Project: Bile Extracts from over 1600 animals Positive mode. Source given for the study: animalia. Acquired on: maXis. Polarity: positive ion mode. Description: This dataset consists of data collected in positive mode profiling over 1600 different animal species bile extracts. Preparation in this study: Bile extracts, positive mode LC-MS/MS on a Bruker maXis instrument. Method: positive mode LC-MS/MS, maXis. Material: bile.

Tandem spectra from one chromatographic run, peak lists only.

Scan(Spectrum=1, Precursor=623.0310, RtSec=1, mzs=[289.9455,331.9540,351.9580,393.9699,413.9772,415.9707,455.9876,457.9836,475.9965,477.9907,540.0067,541.0092,558.0166,623.0338], intensities=[87,137,100,274,142,146,206,77,223,390,987,158,333,999])

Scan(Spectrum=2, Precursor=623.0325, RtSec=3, mzs=[287.9477,289.9408,331.9534,351.9632,393.9697,413.9759,415.9725,455.9871,475.9933,477.9885,540.0067,541.0112,558.0190,623.0300], intensities=[65,68,122,70,239,140,102,170,243,398,999,114,321,854])

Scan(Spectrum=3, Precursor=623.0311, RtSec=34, mzs=[289.9464,290.9318,331.9554,351.9609,393.9691,413.9774,415.9734,455.9872,475.9922,477.9890,540.0054,541.0046,558.0190,623.0320], intensities=[74,76,158,125,241,148,154,231,206,376,999,153,370,947])

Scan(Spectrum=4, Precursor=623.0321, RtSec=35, mzs=[289.9422,331.9540,351.9612,393.9703,413.9743,415.9753,455.9877,457.9784,475.9953,477.9905,540.0081,541.0073,558.0192,623.0317], intensities=[91,135,75,230,155,139,192,70,242,360,999,118,411,933])

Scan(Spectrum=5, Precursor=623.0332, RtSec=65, mzs=[331.9536,333.9477,351.9563,393.9721,395.9683,413.9779,415.9717,455.9829,475.9910,477.9895,540.0054,541.0060,558.0159,623.0338], intensities=[165,59,80,315,68,178,199,202,222,371,999,134,312,858])

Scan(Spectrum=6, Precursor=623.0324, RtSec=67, mzs=[289.9434,331.9530,351.9621,393.9713,413.9723,415.9688,455.9858,457.9866,475.9940,477.9890,540.0054,541.0093,558.0142,623.0304], intensities=[74,113,89,239,120,139,200,67,219,419,999,127,313,887])

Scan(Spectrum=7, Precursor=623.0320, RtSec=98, mzs=[289.9366,331.9533,351.9605,393.9694,413.9789,415.9708,455.9848,475.9950,477.9896,540.0071,541.0062,558.0164,559.0199,623.0325], intensities=[57,120,101,205,169,137,168,260,363,942,149,363,59,999])

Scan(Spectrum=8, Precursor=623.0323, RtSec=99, mzs=[289.9409,331.9547,351.9565,393.9706,413.9777,415.9719,455.9869,457.9786,475.9939,477.9905,540.0048,541.0128,558.0162,623.0333], intensities=[93,159,76,278,154,151,248,61,265,422,999,123,382,921])

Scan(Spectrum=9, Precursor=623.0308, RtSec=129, mzs=[289.9410,331.9536,351.9595,393.9719,413.9767,415.9741,455.9875,475.9930,477.9893,478.9920,540.0062,541.0026,558.0168,623.0330], intensities=[72,126,131,233,128,156,179,215,434,61,999,92,292,895])

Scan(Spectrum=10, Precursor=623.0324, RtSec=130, mzs=[289.9431,331.9535,351.9586,393.9698,413.9792,415.9728,455.9876,457.9836,475.9960,477.9892,540.0071,541.0079,558.0189,623.0325], intensities=[70,179,108,227,151,154,227,75,229,433,999,137,309,907])

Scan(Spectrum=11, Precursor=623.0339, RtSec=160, mzs=[289.9424,331.9532,351.9619,393.9690,413.9780,415.9724,455.9853,457.9846,475.9942,477.9897,540.0054,541.0161,558.0184,623.0313], intensities=[77,125,87,180,172,188,179,79,229,378,999,133,348,941])

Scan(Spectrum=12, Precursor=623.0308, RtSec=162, mzs=[287.9453,331.9497,351.9580,393.9692,413.9736,415.9724,455.9870,457.9855,475.9953,477.9899,540.0045,541.0090,558.0154,623.0327], intensities=[66,101,89,246,146,177,189,62,194,410,999,100,374,968])

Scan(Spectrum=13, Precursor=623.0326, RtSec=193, mzs=[289.9466,331.9543,351.9638,393.9720,395.9670,413.9781,415.9733,455.9887,475.9919,477.9879,540.0059,541.0085,558.0149,623.0323], intensities=[81,102,83,247,75,160,153,210,250,356,999,121,321,975])

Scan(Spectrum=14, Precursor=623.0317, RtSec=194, mzs=[289.9412,331.9575,351.9603,393.9703,413.9728,415.9745,455.9862,457.9861,475.9966,477.9898,540.0057,541.0081,558.0170,623.0295], intensities=[88,184,152,196,163,167,232,74,225,362,999,149,345,885])

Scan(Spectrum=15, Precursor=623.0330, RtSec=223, mzs=[289.9430,331.9540,351.9612,393.9686,413.9747,415.9708,455.9846,457.9869,475.9942,477.9884,540.0063,541.0099,558.0190,623.0342], intensities=[99,154,114,249,167,156,258,82,298,487,999,123,349,925])

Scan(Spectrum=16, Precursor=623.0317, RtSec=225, mzs=[289.9447,331.9512,351.9597,393.9722,413.9781,415.9709,455.9893,457.9796,475.9930,477.9892,540.0060,541.0089,558.0154,623.0321], intensities=[70,118,120,258,193,140,227,64,226,459,999,127,299,828])

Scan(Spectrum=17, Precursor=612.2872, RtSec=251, mzs=[264.0551,295.0664,313.1530,356.0708,443.1774,470.0528,478.6841,486.2069,576.3010,594.2502,594.3002,595.2670,610.2668,612.2884], intensities=[28,29,26,37,26,27,33,31,30,88,98,66,81,999])

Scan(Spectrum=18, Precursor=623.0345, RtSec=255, mzs=[287.9482,331.9495,351.9604,353.9609,393.9720,413.9739,415.9683,455.9890,475.9918,477.9860,540.0058,541.0084,558.0187,623.0340], intensities=[82,112,110,80,245,197,156,192,230,379,999,108,361,896])

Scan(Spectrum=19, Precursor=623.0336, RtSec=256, mzs=[289.9418,331.9533,351.9552,393.9722,413.9777,415.9723,455.9839,475.9933,477.9925,539.9095,540.0071,541.0114,558.0190,623.0292], intensities=[97,170,131,264,175,215,252,303,483,91,999,154,392,948])

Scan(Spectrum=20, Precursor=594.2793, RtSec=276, mzs=[148.0014,524.2747,542.2583,542.2953,557.2536,560.3101,561.2347,576.2617,577.2731,578.2710,578.3181,579.2983,592.2503,594.2761], intensities=[34,13,19,15,11,26,14,61,29,43,18,12,11,999])

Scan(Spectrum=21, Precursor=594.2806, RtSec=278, mzs=[148.0086,415.2635,525.2652,539.2344,540.2202,540.2742,542.2938,557.2283,560.2681,562.2458,576.2677,578.2702,592.2657,594.2758], intensities=[104,60,50,56,48,53,80,65,111,68,63,107,90,999])

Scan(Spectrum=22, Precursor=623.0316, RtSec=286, mzs=[331.9531,351.9576,353.9550,393.9694,413.9751,415.9721,455.9869,475.9981,477.9907,539.9179,540.0074,541.0067,558.0179,623.0333], intensities=[152,121,86,237,143,131,250,256,405,89,999,139,334,868])

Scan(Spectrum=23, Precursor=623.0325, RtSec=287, mzs=[289.9392,331.9519,351.9608,393.9704,413.9769,415.9731,455.9888,457.9861,475.9888,477.9862,540.0059,541.0095,558.0159,623.0326], intensities=[99,157,106,225,191,146,217,70,226,390,999,133,424,997])

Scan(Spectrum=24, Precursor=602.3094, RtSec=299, mzs=[121.1059,134.1089,145.1042,149.1282,150.0043,185.1332,564.2567,566.2929,576.2402,596.2790,599.2814,600.2979,602.3060], intensities=[27,25,26,24,37,47,27,34,27,49,36,155,999])

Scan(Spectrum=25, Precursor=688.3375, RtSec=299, mzs=[200.1537,504.3161,594.2572,594.3056,596.1642,596.2245,596.2974,597.3062,598.3117,602.2894,614.1793,614.3048,615.3148,616.3142], intensities=[60,85,106,70,78,186,619,303,96,57,80,999,255,98])

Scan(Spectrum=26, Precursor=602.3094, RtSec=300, mzs=[167.0506,206.0126,495.5478,528.2725,531.2690,543.2322,566.3168,594.2675,596.3052,599.2822,599.9855,600.2574,600.2963,602.3069], intensities=[26,28,25,25,27,25,25,27,24,24,25,49,140,999])

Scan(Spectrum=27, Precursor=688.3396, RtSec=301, mzs=[168.0402,223.0687,351.1606,359.0358,594.1461,594.2635,595.2722,596.2919,597.2996,614.2495,614.3040,615.3080,616.3013,622.0280], intensities=[85,59,59,72,67,239,65,606,249,247,999,288,101,126])

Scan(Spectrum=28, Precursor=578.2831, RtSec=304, mzs=[148.0075,379.2914,504.3026,505.2823,514.3203,523.3099,526.3031,542.2807,544.3096,545.3112,560.2762,562.3022,576.2402,578.2828], intensities=[93,23,19,15,12,15,63,19,57,16,26,26,14,999])

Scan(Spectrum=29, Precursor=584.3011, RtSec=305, mzs=[148.0050,527.2909,544.3197,545.2842,545.3156,546.2534,546.3156,566.3180,578.2415,578.2852,579.3061,581.2906,582.2737,584.2988], intensities=[102,76,31,67,81,44,52,34,47,45,32,52,80,999])

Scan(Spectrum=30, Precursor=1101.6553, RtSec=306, mzs=[504.3094,505.3072,522.3264,523.3272,524.3372,540.3328,541.3219,545.3140,562.3215,563.3249,581.3019,584.3024,596.2881,602.3157], intensities=[118,71,999,257,130,138,48,54,310,154,58,63,57,180])

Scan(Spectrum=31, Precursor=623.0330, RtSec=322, mzs=[289.9437,331.9543,351.9605,353.9613,393.9718,413.9743,415.9734,455.9880,475.9919,477.9897,540.0053,541.0071,558.0186,623.0308], intensities=[70,153,97,71,231,147,175,213,248,418,999,142,352,928])

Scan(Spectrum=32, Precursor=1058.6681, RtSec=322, mzs=[189.1682,342.1772,356.1866,506.1743,506.2138,506.3263,507.3311,508.3285,509.3343,524.3362,525.3389], intensities=[21,21,20,21,32,999,349,106,23,80,35])

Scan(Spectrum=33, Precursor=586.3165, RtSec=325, mzs=[299.2362,506.3093,550.2639,550.3061,558.0229,562.2843,566.2770,568.2704,568.3157,580.2970,581.2935,583.3051,584.2992,586.3149], intensities=[23,22,36,25,24,28,23,34,73,46,22,42,89,999])

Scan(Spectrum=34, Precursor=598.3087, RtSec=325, mzs=[506.3243,544.2114,555.2692,560.2459,561.2458,573.1942,573.2802,574.2886,575.2726,578.2185,580.2786,581.3069,591.2964,598.3049], intensities=[137,86,122,315,172,91,391,107,103,88,203,110,81,999])

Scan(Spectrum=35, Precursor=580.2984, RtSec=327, mzs=[148.0050,454.2729,528.3147,544.2717,545.2799,546.2667,562.0462,562.1408,562.2883,563.2874,564.2893,566.2810,578.2874,580.2978], intensities=[24,9,11,123,48,17,8,9,209,72,23,11,21,999])

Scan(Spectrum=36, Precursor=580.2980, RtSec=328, mzs=[148.0072,201.1658,528.3073,544.1985,544.2698,545.2864,548.2872,562.1956,562.2908,563.2904,564.2930,565.2865,578.2789,580.2978], intensities=[37,10,19,19,105,64,13,11,184,86,13,9,30,999])

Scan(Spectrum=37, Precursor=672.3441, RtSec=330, mzs=[454.3027,544.2792,562.3099,579.2715,580.1292,580.2942,581.3025,582.2486,582.2894,586.2921,596.2714,598.3071,599.2900,600.3085], intensities=[47,62,45,59,88,999,263,97,137,51,39,207,152,69])

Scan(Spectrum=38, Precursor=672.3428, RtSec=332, mzs=[126.0182,134.1181,562.2770,580.2958,581.2020,581.3080,582.2634,582.3111,583.3323,584.2941,586.2980,598.2101,598.3076,599.3250], intensities=[58,43,51,999,51,386,103,75,45,45,89,40,180,84])

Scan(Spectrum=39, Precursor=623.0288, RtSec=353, mzs=[289.9471,291.9406,331.9533,351.9602,393.9649,413.9776,415.9741,455.9864,475.9940,477.9887,540.0074,540.9918,558.0151,623.0322], intensities=[105,76,148,109,277,206,178,186,303,389,999,103,337,941])

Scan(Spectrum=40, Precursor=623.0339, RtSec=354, mzs=[289.9477,331.9573,351.9673,373.9625,393.9698,413.9742,415.9686,455.9902,475.9968,477.9869,540.0051,541.0041,558.0092,623.0317], intensities=[102,166,85,77,251,184,152,257,192,433,999,157,326,868])

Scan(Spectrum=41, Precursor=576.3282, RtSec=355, mzs=[147.8762,148.0054,149.0118,149.9916,366.1542,401.2782,402.2874,526.3010,527.2920,528.3066,537.2440,544.2895,555.2604,573.2816], intensities=[57,999,67,57,112,71,62,412,168,77,98,114,139,78])

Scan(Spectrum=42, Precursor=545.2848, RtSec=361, mzs=[104.1145,135.1245,142.9414,143.9403,146.9802,160.9518,191.1831,201.1665,339.3015,485.2716,506.2956,507.3374,508.3247,545.2894], intensities=[65,62,760,57,59,170,57,57,74,77,63,53,65,999])

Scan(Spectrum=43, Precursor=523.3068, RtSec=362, mzs=[104.1107,125.0032,184.0747,185.0793,339.2899,407.3360,408.3318,425.3352,426.3424,443.3368,504.3524,505.3467], intensities=[190,65,999,121,32,41,23,64,25,48,26,23])

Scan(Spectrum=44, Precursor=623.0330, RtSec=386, mzs=[287.9489,331.9502,351.9616,393.9724,413.9738,415.9733,455.9821,457.9785,475.9931,477.9862,540.0067,541.0106,558.0169,623.0326], intensities=[76,143,127,331,143,178,205,75,226,480,999,185,334,972])

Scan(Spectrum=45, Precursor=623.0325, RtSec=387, mzs=[289.9466,331.9564,351.9583,373.9631,393.9702,413.9729,415.9710,455.9891,475.9939,477.9850,540.0038,541.0052,558.0183,623.0291], intensities=[104,176,88,87,281,169,183,232,334,429,999,153,348,841])

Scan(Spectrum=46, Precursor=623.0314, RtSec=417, mzs=[289.9440,329.9553,331.9576,351.9565,393.9694,413.9788,415.9724,455.9876,475.9952,477.9886,540.0050,541.0065,558.0175,623.0317], intensities=[121,70,102,110,234,151,157,174,276,379,999,119,352,802])

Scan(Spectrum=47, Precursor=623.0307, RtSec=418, mzs=[289.9413,331.9518,353.9556,393.9699,413.9753,415.9775,455.9874,457.9806,475.9915,477.9874,540.0066,541.0101,558.0125,623.0314], intensities=[70,101,100,218,164,149,180,90,253,408,999,100,318,779])

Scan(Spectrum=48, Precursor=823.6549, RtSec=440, mzs=[146.9837,184.0755,185.0811,264.2741,640.5560,640.5995,641.6013,764.4216,764.5473,764.6038,765.5007,765.5843,765.6198,823.6653], intensities=[48,999,37,42,55,197,33,37,91,202,62,40,64,100])

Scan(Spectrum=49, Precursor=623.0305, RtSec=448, mzs=[289.9423,331.9528,333.9483,351.9627,393.9749,413.9822,415.9764,455.9853,475.9918,477.9891,540.0060,541.0121,558.0142,623.0309], intensities=[99,134,68,97,256,142,175,169,227,475,999,135,383,854])

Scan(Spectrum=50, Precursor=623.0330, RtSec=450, mzs=[329.9556,331.9535,351.9521,393.9693,411.9823,413.9779,415.9717,455.9840,475.9927,477.9867,540.0083,541.0030,558.0217,623.0305], intensities=[96,175,161,362,91,324,239,205,344,606,999,133,328,907])

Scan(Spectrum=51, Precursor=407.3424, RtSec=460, mzs=[111.1183,114.0720,125.0010,125.0719,149.9714,184.0325,184.0748,185.0762,264.2684,265.2681,347.2300], intensities=[41,35,188,37,32,38,999,92,657,67,36])

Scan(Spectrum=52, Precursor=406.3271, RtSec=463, mzs=[98.9809,109.1094,124.9888,125.0024,135.0107,139.1546,143.0201,184.0739,185.0804,264.2680,265.2758,266.2606,266.2835,279.0552], intensities=[47,29,32,43,43,29,50,999,74,556,115,31,50,30])

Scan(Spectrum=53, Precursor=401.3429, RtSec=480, mzs=[95.0858,96.0894,125.0068,131.0888,135.0869,135.1188,184.0739,185.0787,189.1270,250.2229,255.1886,264.2641,265.2705,401.3451], intensities=[64,63,120,107,56,67,999,157,60,78,56,866,118,206])

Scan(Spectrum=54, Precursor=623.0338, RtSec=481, mzs=[289.9454,290.9252,331.9552,393.9671,413.9785,415.9760,455.9855,475.9947,477.9927,539.8964,540.0053,541.0002,558.0164,623.0255], intensities=[115,104,159,304,168,205,214,229,447,113,999,211,336,722])

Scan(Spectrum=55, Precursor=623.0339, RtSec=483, mzs=[269.9295,331.9558,351.9495,393.9698,413.9787,415.9749,455.9897,475.9929,477.9891,540.0056,541.0053,557.9568,558.0127,623.0333], intensities=[85,146,83,218,99,209,196,163,313,999,108,82,265,624])

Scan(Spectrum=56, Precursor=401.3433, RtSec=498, mzs=[98.9884,124.9994,184.0396,184.0758,185.0883,264.2015,264.2675,265.2753,354.3636], intensities=[50,103,64,999,101,82,625,130,50])

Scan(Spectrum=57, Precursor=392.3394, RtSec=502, mzs=[132.9847,149.0315,184.0745,185.0515,186.0730,264.2666,265.2685,340.3614], intensities=[36,58,999,36,37,411,151,35])

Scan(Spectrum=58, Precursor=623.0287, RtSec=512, mzs=[329.9563,331.9509,351.9592,393.9651,413.9722,415.9678,455.9937,475.9929,477.9848,478.9868,540.0055,541.0177,558.0131,623.0342], intensities=[72,164,152,241,137,97,183,276,383,82,999,72,298,935])

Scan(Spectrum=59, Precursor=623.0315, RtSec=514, mzs=[289.9468,329.9564,331.9564,393.9630,413.9688,415.9735,455.9872,457.9564,475.9950,477.9885,540.0063,541.0167,558.0148,623.0312], intensities=[118,89,145,256,192,123,195,89,264,377,966,140,325,999])

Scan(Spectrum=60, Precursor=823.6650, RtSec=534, mzs=[135.0069,184.0754,219.9308,226.9550,242.8587,618.6471,640.5979,641.5413,641.6067,764.5768,765.5968,766.5853,809.6469,823.6631], intensities=[96,999,68,68,87,58,321,101,119,160,85,59,60,91])

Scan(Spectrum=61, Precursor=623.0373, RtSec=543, mzs=[216.9249,289.9383,331.9498,353.9492,393.9600,413.9847,415.9774,455.9866,475.9902,477.9952,540.0089,541.0203,558.0145,623.0358], intensities=[214,227,178,161,352,207,232,350,250,398,999,227,470,765])

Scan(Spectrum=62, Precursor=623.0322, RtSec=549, mzs=[226.9547,270.9859,331.9634,393.9621,413.9832,415.9633,455.9870,475.9914,477.9850,539.8990,540.0019,541.0069,558.0145,623.0310], intensities=[81,82,128,144,200,119,215,264,319,97,881,148,216,999])

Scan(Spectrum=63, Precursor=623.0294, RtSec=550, mzs=[287.9455,329.9570,331.9507,393.9291,393.9775,413.9678,415.9727,455.9857,475.9994,477.9881,478.9516,540.0063,558.0195,623.0323], intensities=[113,102,228,118,228,170,149,197,266,446,124,999,438,975])

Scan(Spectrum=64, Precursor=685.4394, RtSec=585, mzs=[685.4391], intensities=[999])

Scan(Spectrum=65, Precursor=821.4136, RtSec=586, mzs=[149.0254,158.9689,216.9229,218.9277,226.9564,270.9811,410.8680,640.6041,685.3467,685.4427,686.4480,687.4376,688.4622,726.4622], intensities=[39,77,118,39,62,48,51,65,115,999,528,154,39,52])

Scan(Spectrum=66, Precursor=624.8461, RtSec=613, mzs=[158.9663,215.0699,216.9224,226.9207,226.9534,270.9282,286.0395,331.9496,477.9792,540.0078,540.9916,621.8685,622.0280,623.0461], intensities=[203,73,278,94,343,126,68,109,70,112,83,77,999,278])

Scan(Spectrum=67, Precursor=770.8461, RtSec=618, mzs=[132.9881,156.9865,158.9232,158.9640,226.9085,226.9483,227.9623,294.9248,294.9490,362.9206,430.8993,437.1799,440.9541,767.8165], intensities=[46,50,65,294,65,999,57,91,126,117,51,53,47,46])

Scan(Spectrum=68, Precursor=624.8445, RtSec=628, mzs=[135.0058,158.9650,213.0174,216.9262,218.9182,226.9494,455.9773,539.9222,539.9930,540.0236,540.9938,558.0247,622.0278,623.0293], intensities=[71,198,58,206,75,252,59,61,122,87,108,60,999,120])

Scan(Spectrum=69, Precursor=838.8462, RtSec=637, mzs=[135.0080,158.9629,173.0728,216.9309,226.8941,226.9519,227.9586,292.9617,294.9341,314.9516,362.8722,362.9336,430.9154,836.6424], intensities=[120,104,60,94,72,999,115,58,72,59,59,133,278,186])

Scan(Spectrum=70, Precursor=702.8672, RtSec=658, mzs=[135.0079,158.9659,176.0710,226.9521,227.9580,228.9551,230.0548,240.1055,269.9175,272.9287,294.9000,294.9416,297.1001,362.9249], intensities=[87,403,61,999,76,48,43,49,41,61,41,93,44,114])

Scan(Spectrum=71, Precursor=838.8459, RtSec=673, mzs=[158.9645,184.8920,226.9533,227.9494,265.9671,294.9307,298.0290,306.8969,362.9152,364.9235,365.9747,430.9069,599.0245,654.6160], intensities=[59,48,999,60,69,87,90,53,172,47,56,159,47,72])

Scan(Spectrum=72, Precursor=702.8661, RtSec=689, mzs=[158.8784,158.9672,226.9108,226.9516,227.9547,294.9462,299.0817,299.9371,362.9294], intensities=[47,226,64,999,32,107,31,35,33])

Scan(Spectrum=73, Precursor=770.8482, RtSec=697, mzs=[158.9671,220.0176,226.9550,294.9358,298.0167,340.9884,362.8875,362.9226,430.9137,573.0282], intensities=[256,47,999,75,50,46,42,120,100,50])

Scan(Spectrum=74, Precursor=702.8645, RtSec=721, mzs=[158.9309,158.9650,162.0496,226.8761,226.9529,228.9478,294.9313,298.0313,362.9236,404.0908,639.1364], intensities=[49,352,29,38,999,41,181,30,143,30,29])

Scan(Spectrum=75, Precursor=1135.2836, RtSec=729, mzs=[218.9189,226.9236,226.9525,284.9158,294.9401,352.9034,362.9270,430.9195,498.9134,505.8347,634.8703,1133.1414,1133.2660,1135.2830], intensities=[82,111,308,99,95,95,95,81,76,79,79,74,716,999])

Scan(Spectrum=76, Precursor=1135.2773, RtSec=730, mzs=[158.9635,216.9274,226.9539,270.9800,336.9288,362.9293,420.8880,430.9155,488.8719,660.7571,1133.0901,1133.1992,1133.2841,1135.2784], intensities=[87,61,271,54,43,95,78,111,54,45,80,330,911,999])

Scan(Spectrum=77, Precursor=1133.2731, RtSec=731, mzs=[158.9669,188.0345,226.9500,239.0895,294.9423,336.9135,355.0863,362.9323,420.8542,430.0966,430.9114,447.9124,566.8801,1133.2750], intensities=[128,37,331,52,62,36,34,84,37,53,48,73,36,999])

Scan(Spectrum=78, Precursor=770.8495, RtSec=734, mzs=[158.9654,226.9517,227.9527,294.9354,362.9245,363.9330,430.9095,498.8982], intensities=[165,999,34,45,189,21,107,26])

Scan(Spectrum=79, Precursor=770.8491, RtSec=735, mzs=[158.9644,226.9515,227.9564,294.9384,362.9253,363.9327,430.9147], intensities=[172,999,47,57,178,28,126])

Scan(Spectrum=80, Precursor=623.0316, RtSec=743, mzs=[287.9518,289.9489,290.9247,351.9675,393.9738,413.9769,415.9688,455.9865,475.9892,477.9893,540.0088,541.0096,558.0165,623.0331], intensities=[98,131,98,136,297,117,207,238,168,416,963,108,367,999])

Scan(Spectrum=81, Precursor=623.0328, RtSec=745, mzs=[291.9422,331.9571,351.9632,393.9673,413.9821,415.9727,455.9827,457.9859,475.9995,477.9844,540.0044,541.0009,558.0186,623.0331], intensities=[94,191,142,230,116,127,357,108,276,431,999,74,343,984])

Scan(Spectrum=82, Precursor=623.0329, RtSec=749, mzs=[331.9543,351.9559,393.9713,395.9635,413.9767,415.9724,455.9876,475.9944,477.9915,478.9898,540.0066,541.0053,558.0195,623.0309], intensities=[123,86,260,74,181,126,160,283,352,58,999,107,274,827])

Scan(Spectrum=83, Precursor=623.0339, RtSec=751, mzs=[287.9479,289.9457,331.9534,351.9637,393.9682,413.9756,415.9741,455.9870,475.9900,477.9886,540.0067,541.0068,558.0167,623.0319], intensities=[85,81,132,76,252,147,180,202,202,415,999,152,283,786])

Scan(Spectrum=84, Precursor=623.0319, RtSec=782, mzs=[289.9441,331.9524,351.9588,353.9563,393.9718,413.9806,415.9720,455.9876,475.9926,477.9887,540.0051,541.0141,558.0150,623.0323], intensities=[104,135,104,73,235,170,147,180,245,381,999,102,357,849])

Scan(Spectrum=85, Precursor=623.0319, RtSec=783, mzs=[289.9448,331.9519,351.9651,393.9715,413.9758,415.9695,455.9866,457.9813,475.9966,477.9896,540.0059,541.0112,558.0193,623.0331], intensities=[106,166,109,261,182,141,241,79,220,419,999,118,328,823])

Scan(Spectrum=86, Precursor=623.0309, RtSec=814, mzs=[289.9443,331.9497,351.9587,393.9720,413.9748,415.9726,455.9856,457.9816,475.9911,477.9900,540.0045,541.0104,558.0150,623.0331], intensities=[97,129,94,259,138,153,181,90,252,455,999,99,325,868])

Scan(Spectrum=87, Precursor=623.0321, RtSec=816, mzs=[289.9430,331.9545,351.9591,393.9696,413.9770,415.9731,455.9880,475.9951,477.9901,478.9858,540.0065,541.0080,558.0173,623.0330], intensities=[77,122,84,240,152,159,247,266,385,71,999,131,341,862])
